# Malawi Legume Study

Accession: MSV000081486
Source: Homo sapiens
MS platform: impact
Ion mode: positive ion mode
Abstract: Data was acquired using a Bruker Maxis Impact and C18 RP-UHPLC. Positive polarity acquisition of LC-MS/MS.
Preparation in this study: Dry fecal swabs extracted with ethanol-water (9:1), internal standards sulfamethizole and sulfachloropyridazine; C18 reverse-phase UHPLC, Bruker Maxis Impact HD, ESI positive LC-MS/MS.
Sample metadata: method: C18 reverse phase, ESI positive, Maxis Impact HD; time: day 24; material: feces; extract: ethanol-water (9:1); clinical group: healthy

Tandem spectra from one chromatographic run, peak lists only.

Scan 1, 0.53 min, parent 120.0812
Abundant [>40%] at m/z 120.0824.
Less abundant [10-40%] at m/z 103.0555.
Low abundance [<10%] at m/z 77.0231 78.9842 89.0115 91.0548 97.9935 102.0142 115.0069.

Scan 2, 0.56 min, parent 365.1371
Abundant [>40%] at m/z 365.1411.
Low abundance [<10%] at m/z 110.0180 126.0259 205.0426 209.0781 219.1314 222.9199 226.1517 245.0667 248.9518 256.1176 281.1419 288.0552 295.0955 314.9550 337.2075 340.2349 359.2500.

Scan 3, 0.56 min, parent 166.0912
Abundant [>40%] at m/z 120.0812.
Less abundant [10-40%] at m/z 124.0879 143.9975 166.0882.
Low abundance [<10%] at m/z 84.9586 91.0550 102.9726 103.0903 107.0577 108.0282 126.0631 131.0491 135.0169 138.0555 144.9978 149.0501 158.9846.

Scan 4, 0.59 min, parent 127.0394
Abundant [>40%] at m/z 127.0408.
Less abundant [10-40%] at m/z 84.9593 102.9687.
Low abundance [<10%] at m/z 81.0324 108.0456 112.9615 114.0520.

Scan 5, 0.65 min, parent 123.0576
Abundant [>40%] at m/z 123.0547.
Less abundant [10-40%] at m/z 79.0491 96.0503 104.0087 113.9413.

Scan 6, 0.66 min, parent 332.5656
Abundant [>40%] at m/z 123.0546 149.0599.
Less abundant [10-40%] at m/z 136.0620 150.0630.
Low abundance [<10%] at m/z 97.0278 105.0347 123.0334 136.0282 137.0659 197.1549 200.0999 231.0445 232.0973 243.1442 253.9474 285.2303 291.9731 315.1196.

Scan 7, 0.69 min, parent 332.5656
Abundant [>40%] at m/z 149.0597.
Less abundant [10-40%] at m/z 123.0560 136.0619 150.0632.
Low abundance [<10%] at m/z 123.0332 125.0638 131.0072 136.0898 137.0689 139.0118 159.1085 184.9359 199.0500 205.0104 208.1343 223.1234 315.1146 321.2195.

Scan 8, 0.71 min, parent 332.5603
Abundant [>40%] at m/z 123.0552 149.0617.
Less abundant [10-40%] at m/z 105.0330 136.0614.
Low abundance [<10%] at m/z 89.0609 98.0613 119.0399 137.0611 145.0447 150.0611 151.0636 216.0255 227.9446 231.0168 232.0787 263.0465 279.0627 330.1125.

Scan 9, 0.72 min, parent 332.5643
Abundant [>40%] at m/z 149.0603.
Less abundant [10-40%] at m/z 123.0554.
Low abundance [<10%] at m/z 80.9497 95.0852 97.0315 105.0327 123.0352 124.0583 125.0285 136.0609 150.0607 200.1025 249.0707 250.9406 257.1280 269.0963 284.0227 287.0434.

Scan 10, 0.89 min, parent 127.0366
Abundant [>40%] at m/z 127.0390.
Less abundant [10-40%] at m/z 84.9599.
Low abundance [<10%] at m/z 80.0481 85.9626 99.0019 116.9729 120.9826 125.0366.

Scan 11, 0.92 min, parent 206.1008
Abundant [>40%] at m/z 188.0700.
Less abundant [10-40%] at m/z 118.0657 144.0827 146.0589 189.0736.
Low abundance [<10%] at m/z 97.1012 117.0571 130.0686 132.0803 142.0643 143.0723 145.0805 147.0312 160.9485 162.0380 165.1151 187.8424 196.9945.

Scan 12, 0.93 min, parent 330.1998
Abundant [>40%] at m/z 149.0588.
Less abundant [10-40%] at m/z 150.0645 217.1182.
Low abundance [<10%] at m/z 99.0215 105.0358 123.0554 127.0046 136.0607 137.0649 147.0192 240.9573 246.0689 246.8749 248.9624 263.0701 270.9313 290.0307 315.2160.

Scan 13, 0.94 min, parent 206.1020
Abundant [>40%] at m/z 146.0591 188.0714.
Less abundant [10-40%] at m/z 118.0653 144.0796 170.0610 189.0716.
Low abundance [<10%] at m/z 84.9605 89.9418 98.0167 105.0342 132.0838 147.0629 158.0294 159.0928 160.0731 184.9661 190.9765 195.0558.

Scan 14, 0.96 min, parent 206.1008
Abundant [>40%] at m/z 188.0712.
Less abundant [10-40%] at m/z 146.0608 147.0706 189.0727.
Low abundance [<10%] at m/z 84.9607 115.0562 117.0543 118.0640 128.1009 144.0808 154.9987 159.0913 170.0632 177.0215 184.9669 190.0753 200.9686 203.0527.

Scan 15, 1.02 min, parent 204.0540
Abundant [>40%] at m/z 188.0699.
Less abundant [10-40%] at m/z 144.0800 146.0578.
Low abundance [<10%] at m/z 111.0420 115.0530 117.0569 127.0870 133.9688 140.9843 142.0615 144.9865 150.0828 156.0458 159.0864 163.0268 180.0121 181.9532 186.0799.

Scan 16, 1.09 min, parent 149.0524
Abundant [>40%] at m/z 99.0053 105.0310.
Less abundant [10-40%] at m/z 84.0448 89.9639 98.0211 102.0568 130.0162 130.0858 132.0028 132.1018 135.0407 138.0308 144.9806 146.0754 146.9917.

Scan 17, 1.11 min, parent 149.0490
Abundant [>40%] at m/z 78.0448 105.0319 130.0548 132.0047 138.0366 139.0683.
Less abundant [10-40%] at m/z 119.0146 122.0062 130.0139.

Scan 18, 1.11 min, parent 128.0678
Abundant [>40%] at m/z 86.9652 128.0698.
Less abundant [10-40%] at m/z 82.0682 109.0334 125.9874.

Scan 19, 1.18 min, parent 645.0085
Abundant [>40%] at m/z 173.0463 339.0926 364.8085 437.8807 455.3959 483.3964 490.2332 501.7269 643.4828 645.0172.
Less abundant [10-40%] at m/z 320.8718 358.3807 405.8938 444.9535 493.9039 496.0640 506.1058 558.4230.

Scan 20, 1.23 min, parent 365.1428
Abundant [>40%] at m/z 124.0862 145.0253 212.9494 228.9043 243.0411 250.9507 266.9573 275.1691 297.9731 304.9912 305.2610 314.0492 318.9572 319.1700 321.2244 341.0165 357.2264 363.1947.

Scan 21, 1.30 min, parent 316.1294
Abundant [>40%] at m/z 149.0601.
Less abundant [10-40%] at m/z 105.0354 150.0656.
Low abundance [<10%] at m/z 117.0014 151.0556 285.9142 286.0697 288.9131 314.1874.

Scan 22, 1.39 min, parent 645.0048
Abundant [>40%] at m/z 149.0608 211.9339 268.9579 274.0406 298.1012 316.1183 369.9752 426.4814 437.4473 444.3683 505.0098 527.6579 534.6171 545.6112 548.9033 558.9858 571.8910 628.9227.

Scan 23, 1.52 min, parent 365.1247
Abundant [>40%] at m/z 153.8584 168.9630 184.0987 189.0131 222.0524 275.1450 282.0231 294.0265 326.8254 330.1109 331.2178 334.0716 335.0072 343.9661 355.2063 356.0304 359.2092 363.1983.

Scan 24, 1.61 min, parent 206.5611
Abundant [>40%] at m/z 162.0564.
Less abundant [10-40%] at m/z 106.0397 161.0513 178.9742 190.0509.
Low abundance [<10%] at m/z 116.0477 121.0046 143.0688 144.0446 165.1171 178.9953 194.9495 205.0141.

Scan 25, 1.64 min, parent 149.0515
Abundant [>40%] at m/z 105.0351.
Less abundant [10-40%] at m/z 105.0036 117.0195 122.0534 130.0048 138.0315.
Low abundance [<10%] at m/z 124.9990 130.0867 132.1443 142.9853 145.0053.

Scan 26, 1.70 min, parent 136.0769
Abundant [>40%] at m/z 136.0760.
Less abundant [10-40%] at m/z 105.0338.
Low abundance [<10%] at m/z 96.9942 112.0075.

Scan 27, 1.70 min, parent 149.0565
Abundant [>40%] at m/z 149.0592.
Less abundant [10-40%] at m/z 105.0328 122.0221.
Low abundance [<10%] at m/z 97.0673 106.0334 110.0106 119.8341 123.1063 128.0180 146.0391.

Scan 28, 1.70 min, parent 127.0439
Abundant [>40%] at m/z 84.9594.
Less abundant [10-40%] at m/z 81.0371 82.0681 85.0272 109.0218 115.0283.
Low abundance [<10%] at m/z 102.9701 117.9772.

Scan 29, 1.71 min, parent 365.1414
Abundant [>40%] at m/z 89.0602 136.9106 138.1402 155.0672 157.1000 183.1050 231.0504 238.1401 284.9142 310.1774 319.1994 324.9487 336.8327 337.2069 342.1682 346.9582 347.2924 359.1311.

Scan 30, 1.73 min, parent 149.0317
Abundant [>40%] at m/z 105.0326.
Less abundant [10-40%] at m/z 130.0062 130.0906 132.0089 133.0374 138.0348.

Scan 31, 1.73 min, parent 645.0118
Abundant [>40%] at m/z 344.2272 408.8852 474.0683 645.0138.
Less abundant [10-40%] at m/z 217.1259 316.9390 380.8983 415.9474 461.8736 472.3420 476.5179 477.9778 482.9167 520.7585 528.1620 535.0282 540.9134 595.8941.

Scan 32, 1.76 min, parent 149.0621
Abundant [>40%] at m/z 149.0598.
Less abundant [10-40%] at m/z 105.0343.
Low abundance [<10%] at m/z 102.0541 106.0432 121.9660 146.0099.

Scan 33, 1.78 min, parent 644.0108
Abundant [>40%] at m/z 644.0109.
Less abundant [10-40%] at m/z 318.9647 641.0087.
Low abundance [<10%] at m/z 243.0178 246.9247 320.8600 353.2006 376.0717 419.9753 441.2617 462.7070 468.3685 499.0754 514.1375 514.1839 533.1521 577.9563 602.0300.

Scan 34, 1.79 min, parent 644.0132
Abundant [>40%] at m/z 644.0083.
Less abundant [10-40%] at m/z 439.9606 642.0296.
Low abundance [<10%] at m/z 172.8367 382.9185 390.1031 409.9911 453.6756 465.1732 468.8073 473.0970 484.9727 502.0616 526.3039 526.7448 532.0446 553.8380 641.1694.

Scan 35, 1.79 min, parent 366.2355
Abundant [>40%] at m/z 236.1301 366.2325.
Less abundant [10-40%] at m/z 161.1321 168.0903 195.1165 197.9959 218.9987 222.0027 247.1385 259.9557 264.0850 298.0297 307.9514 318.0214 338.2132 346.9893 352.9649 356.0475.

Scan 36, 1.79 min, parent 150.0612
Abundant [>40%] at m/z 105.0328 129.1156 132.0053 134.0424 150.0623.
Less abundant [10-40%] at m/z 80.9914 88.0760 91.0556 95.0480 107.0227 110.0099 122.0173 128.0245.

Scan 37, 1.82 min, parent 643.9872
Abundant [>40%] at m/z 192.0681 201.0569 215.0182 338.1063 362.9757 381.8987 407.0451 420.9663 422.9898 442.1930 464.0224 470.9921 494.9305 531.1493 532.7783 602.0535 622.0318 633.2988.

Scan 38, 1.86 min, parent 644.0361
Abundant [>40%] at m/z 244.9604 247.0827 293.9702 332.1426 353.9630 368.2090 389.1734 460.0862 470.9446 475.3784 485.8330 490.7786 539.0001 549.0411 551.9991 574.8234 622.0605 637.6592.

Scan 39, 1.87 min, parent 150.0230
Abundant [>40%] at m/z 105.0329 106.0366 118.9170 122.0009 127.0091 132.0043 140.0286.
Less abundant [10-40%] at m/z 77.0385.

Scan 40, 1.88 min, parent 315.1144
Abundant [>40%] at m/z 149.0607.
Less abundant [10-40%] at m/z 105.0358 150.0615.
Low abundance [<10%] at m/z 173.1341 186.1059 297.0267.

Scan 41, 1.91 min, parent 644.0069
Abundant [>40%] at m/z 644.0118.
Low abundance [<10%] at m/z 149.0545 177.0208 198.0183 204.0939 292.9037 315.1867 354.9029 388.9035 389.3179 427.1887 432.9705 456.2710 501.8196 515.1579 566.1589 598.8571 641.0086.

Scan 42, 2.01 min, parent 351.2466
Abundant [>40%] at m/z 206.1171.
Less abundant [10-40%] at m/z 107.0483 117.0569 121.0634 128.1057 132.1042 145.1218 187.0596 190.9667 207.1190 210.1508 233.0507 253.1429 294.0868 294.9448 304.1029 315.1903 349.2098.

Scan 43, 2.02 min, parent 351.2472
Abundant [>40%] at m/z 206.1162.
Less abundant [10-40%] at m/z 132.0918 149.0605 306.9767 333.3078.
Low abundance [<10%] at m/z 128.1050 130.0095 145.1160 151.0987 162.0063 162.0730 171.1510 205.0116 253.0015 261.9968 285.1236 299.0818 341.1411.

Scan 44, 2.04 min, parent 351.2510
Abundant [>40%] at m/z 206.1178.
Less abundant [10-40%] at m/z 151.0153 207.1205 317.9515.
Low abundance [<10%] at m/z 107.0489 108.0523 125.1696 128.1074 160.0528 177.0054 209.0610 212.0694 218.9302 254.0027 271.0218 303.1802 332.2253 349.1826.

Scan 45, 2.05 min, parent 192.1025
Abundant [>40%] at m/z 192.1040.
Low abundance [<10%] at m/z 94.0587 99.0462 128.0180 132.0158 132.0773 135.0424 163.1179 167.9485 167.9716 181.0368 188.0199 190.0320.

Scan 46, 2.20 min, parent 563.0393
Abundant [>40%] at m/z 293.0150.
Less abundant [10-40%] at m/z 294.0214 295.0042 337.1064.
Low abundance [<10%] at m/z 199.9586 221.1044 271.0253 283.1136 297.1122 326.9810 363.0024 363.0356 378.9607 403.1996 449.6740 453.9790 466.0932 546.1959.

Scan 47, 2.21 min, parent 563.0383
Abundant [>40%] at m/z 293.0149.
Less abundant [10-40%] at m/z 271.0437 289.1693 294.0209 295.1529 309.9494 345.0015 386.2443 416.4957 442.0028 475.2250.
Low abundance [<10%] at m/z 148.0689 173.9902 221.1258 305.9503 475.9525 498.9418 523.0320.

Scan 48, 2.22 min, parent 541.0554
Abundant [>40%] at m/z 271.0341.
Less abundant [10-40%] at m/z 156.0106 269.0872 272.0327.
Low abundance [<10%] at m/z 102.1104 155.9928 248.1157 272.0029 287.0634 293.0184 307.9832 344.0580 420.4028 428.9713 451.9061 463.9199 465.5505 515.0552.

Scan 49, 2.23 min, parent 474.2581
Abundant [>40%] at m/z 222.1116 474.2555.
Less abundant [10-40%] at m/z 165.0548 423.4576 457.2508.
Low abundance [<10%] at m/z 125.0475 156.0064 219.0464 221.1101 221.9999 223.1187 301.1346 345.4135 389.1693 416.9858 434.9436 471.3655 472.2362.

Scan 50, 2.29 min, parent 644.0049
Abundant [>40%] at m/z 313.1042 315.0329 337.1000 338.1116 408.0751 420.2760 446.4911 447.1291 451.1352 479.9188 486.6512 498.1953 508.0912 526.9056 535.3025 603.0311 621.9778 641.0107.

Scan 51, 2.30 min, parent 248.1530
Abundant [>40%] at m/z 225.0896 229.2008 248.1508.
Less abundant [10-40%] at m/z 112.1123 113.0639 119.0496 131.0507 155.1167 156.1220 226.0934.
Low abundance [<10%] at m/z 141.0134 182.0791 189.1106 205.0297 218.1394 225.0505 227.1487 230.1449.

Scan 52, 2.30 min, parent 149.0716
Abundant [>40%] at m/z 105.0366.
Less abundant [10-40%] at m/z 90.9474 97.0077 132.0026 135.9953.

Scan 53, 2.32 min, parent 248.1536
Abundant [>40%] at m/z 225.0921 248.1570.
Less abundant [10-40%] at m/z 120.0559 129.1382 155.1172 226.0984 229.1600 229.1944 230.2021 240.1411.
Low abundance [<10%] at m/z 156.0924 181.0205 190.0990 195.0266 197.1390 207.0836 223.0896 225.0576.

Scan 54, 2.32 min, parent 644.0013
Abundant [>40%] at m/z 644.0072.
Less abundant [10-40%] at m/z 334.1749 338.9806 399.3918.
Low abundance [<10%] at m/z 199.0660 204.0825 236.9713 268.0219 344.8512 366.8883 411.3703 478.0822 486.0147 490.4524 526.1260 569.3976 600.9970 622.0612.

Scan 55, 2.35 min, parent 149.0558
Abundant [>40%] at m/z 80.9917 88.9566 105.0358 114.9717 121.0604 122.0202 123.9721 130.0532 132.0053 143.0368.
Less abundant [10-40%] at m/z 130.0037.

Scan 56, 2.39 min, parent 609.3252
Abundant [>40%] at m/z 609.3250.
Less abundant [10-40%] at m/z 118.0830 127.0863 155.0810 195.1196 207.1124 229.1515 252.1351 275.1961 320.8433 337.1087 351.1008 381.1742 460.5095 542.4446.
Low abundance [<10%] at m/z 169.1153 468.0971 533.6953.

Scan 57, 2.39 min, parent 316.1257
Abundant [>40%] at m/z 149.0595.
Less abundant [10-40%] at m/z 105.0338 150.0608.
Low abundance [<10%] at m/z 77.0348 127.0848 148.8629 158.9921 162.9998 185.0257 186.9335 210.8916 225.1126 232.9599 255.0282 271.0504 287.1398 298.0988 305.9229.

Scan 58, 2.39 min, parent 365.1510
Abundant [>40%] at m/z 158.0943 169.0107 206.9293 209.1959 216.0436 223.1219 235.1003 244.0821 281.9341 290.9273 299.9893 302.8582 306.1430 323.0623 329.9268 339.2201 358.2329 363.2341.

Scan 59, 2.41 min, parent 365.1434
Abundant [>40%] at m/z 112.0913 147.1149 168.0237 173.1001 245.0675 262.1340 276.9365 284.1044 290.9875 292.0269 317.2002 321.9166 325.1272 332.3962 337.1435 357.2283 362.2390 363.1709.

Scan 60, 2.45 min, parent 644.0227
Abundant [>40%] at m/z 155.9698 204.0868 207.0619 213.1284 214.1303 314.0477 337.1080 352.9944 401.0498 427.2796 427.3771 432.9590 541.5547 564.5685 598.9947 599.9202 609.1818 622.0315.
